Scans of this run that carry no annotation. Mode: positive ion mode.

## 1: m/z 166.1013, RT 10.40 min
mz_array = np.array([107.0595, 123.9832, 124.0872, 125.0735, 125.0848, 126.0701, 148.0890, 151.0146, 166.0983])
intensity_array = np.array([2, 2, 91, 5, 5, 3, 9, 3, 100])

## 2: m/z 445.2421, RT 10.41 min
mz_array = np.array([90.9777, 107.9634, 121.0619, 126.0287, 147.0245, 167.0671, 172.9719, 181.0857, 181.1281, 183.0608, 195.9731, 205.1241, 221.1063, 223.0999, 233.0147, 243.0164, 254.0523, 258.9782, 259.1182, 281.9901, 283.1108, 287.0867, 292.0587, 307.0700, 316.0923, 331.9485, 344.9949, 399.2555, 399.9326, 400.2303, 400.9345, 403.2128, 442.9575, 443.2466, 443.3333, 445.2398])
intensity_array = np.array([6, 7, 4, 6, 5, 4, 7, 4, 4, 5, 16, 7, 5, 4, 4, 6, 5, 4, 8, 5, 5, 4, 4, 5, 5, 7, 4, 12, 5, 4, 4, 4, 6, 13, 77, 100])

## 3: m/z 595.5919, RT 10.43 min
mz_array = np.array([90.9784, 124.0452, 195.9664, 196.9709, 213.9802, 218.9668, 226.9509, 233.0199, 235.9616, 251.0846, 260.9586, 263.9581, 264.9522, 281.0655, 291.1241, 300.9452, 322.0014, 327.3298, 331.9474, 346.9773, 362.9283, 368.9520, 380.9251, 386.9619, 399.9217, 408.9459, 415.1214, 421.9900, 436.9358, 504.9301, 505.9293, 531.1843, 546.7252, 557.0195, 592.5111, 592.9890])
intensity_array = np.array([8, 7, 25, 9, 16, 8, 43, 7, 27, 7, 12, 28, 10, 8, 7, 7, 9, 14, 27, 7, 17, 38, 10, 14, 11, 26, 8, 7, 12, 100, 14, 8, 9, 8, 7, 8])

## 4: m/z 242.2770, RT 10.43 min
mz_array = np.array([85.1000, 87.9773, 90.9777, 107.9666, 163.0813, 172.0897, 175.0066, 183.0904, 185.1198, 195.9726, 201.1153, 224.0745, 227.1388])
intensity_array = np.array([28, 18, 57, 100, 14, 25, 23, 19, 16, 12, 15, 12, 23])

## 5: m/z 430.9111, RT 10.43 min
mz_array = np.array([90.9772, 124.0875, 158.9633, 162.9983, 196.0665, 205.1224, 206.0720, 210.9983, 224.9892, 225.1186, 226.9532, 229.0053, 231.0084, 231.9469, 260.1462, 260.9633, 283.0706, 292.0332, 294.9401, 295.0115, 295.8945, 296.1490, 349.1382, 355.1709, 365.1376, 385.1945, 385.2204, 386.1168, 417.2525, 428.1584, 428.2213, 428.3235, 429.2024, 429.2848])
intensity_array = np.array([34, 7, 41, 3, 5, 4, 4, 4, 4, 6, 100, 5, 4, 4, 5, 5, 5, 4, 4, 4, 3, 5, 5, 4, 4, 6, 6, 4, 4, 5, 6, 26, 7, 36])

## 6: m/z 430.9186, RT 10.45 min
mz_array = np.array([82.9415, 90.9768, 108.9868, 148.0100, 149.0070, 158.9647, 160.9676, 161.0148, 184.8867, 187.0213, 190.0250, 195.0980, 195.9745, 216.9230, 226.9223, 226.9513, 227.9549, 236.9733, 242.2880, 292.9996, 294.9285, 295.1490, 296.1255, 296.9962, 298.9788, 303.1937, 360.9286, 362.9346, 371.2978, 375.0452, 390.3372, 393.4220, 414.3040, 415.2601, 428.3138, 429.2837])
intensity_array = np.array([7, 26, 6, 9, 8, 28, 4, 5, 8, 5, 9, 7, 9, 7, 10, 100, 14, 4, 5, 7, 5, 7, 5, 7, 5, 5, 6, 12, 11, 7, 5, 7, 6, 5, 35, 56])

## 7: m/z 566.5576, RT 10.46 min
mz_array = np.array([107.9708, 123.1151, 158.9626, 226.9538, 235.0383, 239.0895, 252.2724, 264.2703, 265.2785, 267.1030, 281.2895, 282.2811, 283.2822, 293.1317, 294.0430, 295.1515, 310.3098, 332.1384, 362.9267, 370.1064, 427.9644, 430.9311, 431.8864, 432.9510, 499.2372, 505.3410, 530.5226, 531.5402, 548.5406, 549.4693, 549.5527, 550.5599, 563.3575, 563.3918, 564.3802, 564.6016])
intensity_array = np.array([4, 6, 22, 26, 6, 5, 7, 100, 7, 5, 5, 8, 5, 6, 4, 6, 6, 4, 5, 4, 4, 7, 4, 4, 4, 4, 9, 21, 67, 4, 20, 4, 10, 7, 14, 4])

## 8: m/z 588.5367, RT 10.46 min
mz_array = np.array([81.0307, 123.0846, 152.9695, 163.9169, 164.8815, 205.0442, 217.1089, 226.9571, 233.0270, 254.0516, 255.1219, 271.9947, 307.0269, 309.3314, 361.2429, 368.1894, 368.9543, 383.0677, 426.9155, 431.9084, 444.9303, 450.0118, 451.0158, 462.9639, 494.8913, 495.9709, 497.5735, 519.3126, 574.0472, 581.4828, 585.3370, 585.4821, 585.5240, 586.4681, 586.9285, 588.5409])
intensity_array = np.array([12, 10, 16, 12, 10, 12, 15, 20, 9, 14, 11, 10, 9, 13, 9, 12, 21, 10, 14, 12, 10, 10, 16, 12, 15, 10, 14, 9, 11, 10, 11, 9, 16, 11, 18, 100])

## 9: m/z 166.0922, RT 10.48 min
mz_array = np.array([83.0210, 85.0403, 122.0838, 123.0975, 124.0533, 124.0873, 125.0869, 126.1029, 148.0840])
intensity_array = np.array([3, 2, 3, 4, 4, 100, 8, 2, 7])

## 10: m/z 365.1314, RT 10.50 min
mz_array = np.array([90.9771, 105.8925, 124.0874, 158.9640, 163.0333, 163.0713, 166.1199, 181.0873, 195.0962, 195.9697, 200.1250, 216.0605, 226.9540, 227.9590, 243.1021, 277.1821, 294.9266, 295.1217, 305.0528, 306.9509, 363.0246])
intensity_array = np.array([100, 4, 8, 47, 5, 4, 5, 6, 5, 4, 5, 5, 69, 11, 5, 8, 4, 11, 4, 5, 8])

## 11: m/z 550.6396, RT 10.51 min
mz_array = np.array([81.0318, 83.0876, 87.0456, 87.9757, 115.0774, 123.0379, 125.0184, 158.9620, 175.9554, 186.0221, 193.0536, 213.9830, 221.1178, 231.0614, 243.9413, 251.1205, 261.9861, 281.2995, 299.3017, 321.1666, 330.0966, 347.9216, 351.1692, 368.9581, 382.1816, 403.9626, 429.3325, 449.2602, 473.2881, 484.9572, 491.0174, 495.6023, 547.3877, 547.4582, 548.0122, 550.6339])
intensity_array = np.array([7, 8, 10, 7, 8, 6, 6, 6, 7, 7, 8, 7, 5, 6, 15, 8, 6, 7, 6, 5, 7, 8, 6, 10, 7, 8, 6, 8, 6, 6, 6, 7, 8, 6, 6, 100])

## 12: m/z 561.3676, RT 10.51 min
mz_array = np.array([559.3809, 559.5197, 559.8652])
intensity_array = np.array([12, 100, 3])

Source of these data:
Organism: Homo sapiens
Instrument: impact
Sample: clinical group: healthy; extract: ethanol-water (9:1); time: day 6; method: C18 reverse phase, ESI positive, Maxis Impact HD; material: feces
Data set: Malawi Legume Study
Repository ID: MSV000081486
